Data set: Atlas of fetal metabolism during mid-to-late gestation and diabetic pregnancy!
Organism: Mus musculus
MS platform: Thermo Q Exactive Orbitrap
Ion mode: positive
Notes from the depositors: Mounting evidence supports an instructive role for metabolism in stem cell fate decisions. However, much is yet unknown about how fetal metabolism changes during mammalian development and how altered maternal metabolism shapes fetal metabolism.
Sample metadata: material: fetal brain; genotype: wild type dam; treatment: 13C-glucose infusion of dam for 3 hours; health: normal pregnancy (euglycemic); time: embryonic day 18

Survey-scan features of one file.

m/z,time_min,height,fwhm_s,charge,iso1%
305.032,10.00,3.3e4,19,-,-
426.005,10.00,2.3e4,19,-,-
257.168,10.00,1.8e4,76,-,-
565.209,10.00,1.5e4,13,-,-
160.133,10.00,1.4e4,32,-,-
253.179,10.00,1.2e4,23,-,-
212.105,10.05,9.8e4,125,-,-
340.079,10.05,2.0e4,16,-,-
392.285,10.05,1.0e4,19,-,-
156.055,10.05,1.0e4,23,-,-
291.081,10.10,1.3e5,16,-,-
238.037,10.10,1.2e5,19,-,-
252.143,10.10,5.9e4,618,-,-
554.139,10.10,4.8e4,23,-,-
617.151,10.10,4.2e4,16,-,-
917.246,10.10,4.0e4,13,-,-
313.063,10.10,3.8e4,16,-,-
188.175,10.10,2.2e4,129,-,-
173.136,10.10,1.5e4,143,-,-
177.054,10.10,1.1e4,45,-,-
309.164,10.16,9.8e4,19,1,17
669.076,10.16,8.7e4,16,1,37
399.143,10.16,7.8e4,23,1,22
824.243,10.16,3.6e4,16,-,-
74.097,10.16,2.7e4,49,-,-
342.200,10.16,2.6e4,112,-,-
754.174,10.16,1.9e4,16,-,-
226.106,10.16,1.2e4,99,-,-
164.091,10.16,1.2e4,127,-,-
218.149,10.16,1.1e4,29,-,-
182.080,10.16,9.4e3,19,-,-
212.059,10.21,1.2e5,36,-,-
250.050,10.21,1.0e5,26,-,-
590.086,10.21,8.8e4,20,1,23
277.102,10.21,7.7e4,16,-,-
382.199,10.21,5.5e4,39,-,-
651.109,10.21,4.8e4,16,-,-
146.165,10.21,4.6e4,23,-,-
657.121,10.21,4.1e4,19,-,-
212.053,10.21,3.1e4,40,-,-
70.570,10.21,2.3e4,16,-,-
484.114,10.21,1.9e4,13,-,-
203.139,10.21,1.4e4,23,-,-
284.051,10.21,9.2e3,16,-,-
355.017,10.26,1.0e5,20,-,-
746.095,10.26,5.6e4,20,-,-
372.044,10.26,4.6e4,20,-,-
212.010,10.26,4.5e4,42,-,-
537.096,10.26,2.9e4,20,2,40
203.117,10.26,1.8e4,20,-,-
556.135,10.26,1.3e4,16,-,-
274.175,10.26,1.3e4,13,-,-
394.187,10.26,1.0e4,26,-,-
104.042,10.26,9.8e3,78,-,-
104.118,10.32,9.2e4,13,-,-
375.222,10.32,6.9e4,16,-,-
301.151,10.32,6.8e4,16,-,-
733.104,10.32,6.3e4,20,1,25
188.115,10.32,6.1e4,20,2,19
300.190,10.32,4.3e4,26,-,-
612.124,10.32,3.5e4,17,-,-
204.147,10.32,3.1e4,23,-,-
376.999,10.32,2.1e4,17,-,-
749.076,10.32,1.4e4,16,-,-
711.123,10.37,1.4e5,17,1,29
104.096,10.37,1.2e5,10,-,-
245.076,10.37,4.1e4,23,-,-
285.068,10.37,2.5e4,20,-,-
831.072,10.37,1.7e4,13,-,-
248.075,10.43,1.1e5,17,-,-
249.070,10.43,5.2e4,20,-,-
244.022,10.43,2.6e4,20,-,-
148.096,10.43,2.1e4,160,-,-
397.100,10.43,1.7e4,20,-,-
202.997,10.43,1.3e4,14,-,-
122.060,10.43,9.4e3,40,-,-
318.891,10.43,8.9e3,14,-,-
104.095,10.49,1.5e5,14,-,-
104.118,10.49,1.1e5,30,-,-
142.938,10.49,1.1e5,20,-,-
104.111,10.49,1.1e5,20,-,-
104.119,10.49,8.5e4,24,-,-
137.983,10.49,5.1e4,17,-,-
104.135,10.49,5.0e4,40,-,-
104.114,10.49,3.7e4,27,-,-
104.093,10.49,3.6e4,33,-,-
257.931,10.49,3.5e4,14,-,-
104.099,10.49,3.3e4,14,-,-
252.976,10.49,3.1e4,14,-,-
262.887,10.49,3.0e4,14,-,-
104.112,10.49,2.9e4,27,-,-
104.100,10.49,2.6e4,27,-,-
176.961,10.49,2.5e4,24,-,-
198.942,10.49,1.8e4,20,-,-
158.912,10.49,1.8e4,14,-,-
224.978,10.49,1.7e4,20,-,-
183.964,10.49,1.7e4,17,-,-
260.000,10.49,1.6e4,20,-,-
529.984,10.49,1.5e4,37,-,-
354.024,10.49,1.3e4,14,-,-
